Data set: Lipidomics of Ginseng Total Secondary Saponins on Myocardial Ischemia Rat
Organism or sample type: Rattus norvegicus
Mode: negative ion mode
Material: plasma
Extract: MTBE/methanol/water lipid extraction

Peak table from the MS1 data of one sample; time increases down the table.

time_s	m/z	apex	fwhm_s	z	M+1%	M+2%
209	949.673	5.6e3	7	-	-	-
267	724.506	2.3e3	9	-	-	-
279	724.507	2.1e3	15	-	-	-
320	837.592	2.6e3	20	-	-	-
360	949.673	1.6e3	48	-	-	-
416	949.673	1.9e3	17	-	-	-
416	853.577	1.5e3	5	-	-	-
432	562.316	7.6e3	9	1	35	-
438	555.306	3.2e3	4	-	-	-
438	949.673	2.2e3	46	-	-	-
439	606.303	7.0e3	9	-	-	-
447	830.502	3.3e3	5	-	-	-
447	854.502	2.2e3	10	-	-	-
447	564.309	1.9e3	4	-	-	-
451	1045.652	2.9e3	8	-	-	-
451	594.302	2.5e3	8	-	-	-
451	649.309	1.6e3	11	-	-	-
455	939.644	2.3e3	7	-	-	-
455	622.289	1.7e3	9	-	-	-
456	565.325	6.9e3	5	-	-	-
456	600.390	5.3e3	31	-	-	-
456	552.310	5.0e3	9	-	-	-
456	602.302	4.0e3	7	-	-	-
456	629.321	3.8e3	5	-	-	-
457	1155.667	7.1e3	8	1	52	-
457	700.306	2.7e3	23	-	-	-
458	694.289	3.7e3	13	-	-	-
458	580.299	3.4e3	12	-	-	-
458	1073.636	2.4e3	13	-	-	-
459	554.303	6.8e3	10	1	32	-
459	1131.622	2.6e3	12	1	57	-
459	648.293	2.2e3	11	-	-	-
459	565.307	2.1e3	13	-	-	-
459	608.357	1.9e3	13	-	-	-
459	612.300	1.0e3	11	-	-	-
459	564.225	9.6e2	10	-	-	-
460	1151.654	6.0e3	6	1	55	-
460	1175.654	5.0e3	10	1	53	-
460	1097.637	4.0e3	9	-	-	-
460	1043.613	3.9e3	9	-	-	-
460	1124.655	3.0e3	9	-	-	-
460	589.308	3.0e3	6	-	-	-
460	1101.658	2.2e3	4	-	-	-
461	610.419	3.4e3	8	-	-	-
461	725.510	3.2e3	10	-	-	-
461	677.498	2.9e3	11	-	-	-
461	1100.656	1.9e3	10	-	-	-
461	1121.635	1.5e3	10	-	-	-
461	588.036	1.4e3	6	-	-	-
462	588.282	3.9e3	9	1	34	-
462	588.392	3.5e3	8	1	37	-
462	838.594	3.1e3	9	-	-	-
462	588.258	2.7e3	9	-	-	-
462	589.353	2.2e3	10	-	-	-
462	556.299	1.6e3	4	-	-	-
463	718.289	2.7e3	14	-	-	-
463	602.346	1.9e3	8	-	-	-
463	632.356	1.6e3	11	-	-	-
463	588.202	1.4e3	9	-	-	-
463	581.303	1.2e3	10	-	-	-
464	1044.618	2.1e3	4	-	-	-
465	476.279	7.5e3	5	-	-	-
465	904.575	2.4e3	8	-	-	-
465	939.645	1.8e3	8	-	-	-
465	724.306	1.6e3	4	-	-	-
465	588.138	9.3e2	10	-	-	-
467	971.614	5.2e3	7	-	-	-
468	540.341	2.9e3	5	-	-	-
469	829.559	3.2e3	19	-	-	-
470	552.331	5.8e3	10	-	-	-
471	624.292	4.1e3	17	-	-	-
471	540.377	2.1e3	5	-	-	-
472	828.555	5.4e3	16	-	-	-
472	716.475	5.1e3	32	-	-	-
473	627.409	3.8e3	17	-	-	-
473	554.325	2.0e3	7	-	-	-
473	541.354	1.1e3	7	-	-	-
474	1110.685	2.6e3	5	-	-	-
475	791.491	4.9e3	34	1	47	-
475	598.290	4.2e3	12	-	-	-
475	740.475	1.2e3	9	-	-	-
476	579.341	2.6e3	17	-	-	-
478	670.289	6.3e3	27	-	-	-
478	676.306	4.7e3	14	-	-	-
478	625.309	3.2e3	14	-	-	-
478	828.570	1.4e3	19	-	-	-
478	540.036	1.0e3	5	-	-	-
480	532.299	5.1e3	14	-	-	-
480	1093.624	2.8e3	5	-	-	-
480	610.325	2.8e3	15	-	-	-
481	1026.640	4.4e3	23	-	-	-
481	1119.625	2.2e3	11	-	-	-
482	1036.572	2.1e3	11	-	-	-
482	1038.640	2.1e3	20	-	-	-
482	541.297	2.0e3	13	-	-	-
482	540.010	1.6e3	6	-	-	-
482	541.284	1.2e3	8	-	-	-
483	1036.592	3.8e3	10	1	34	-
483	1103.612	2.4e3	6	-	-	-
483	608.306	2.2e3	8	-	-	-
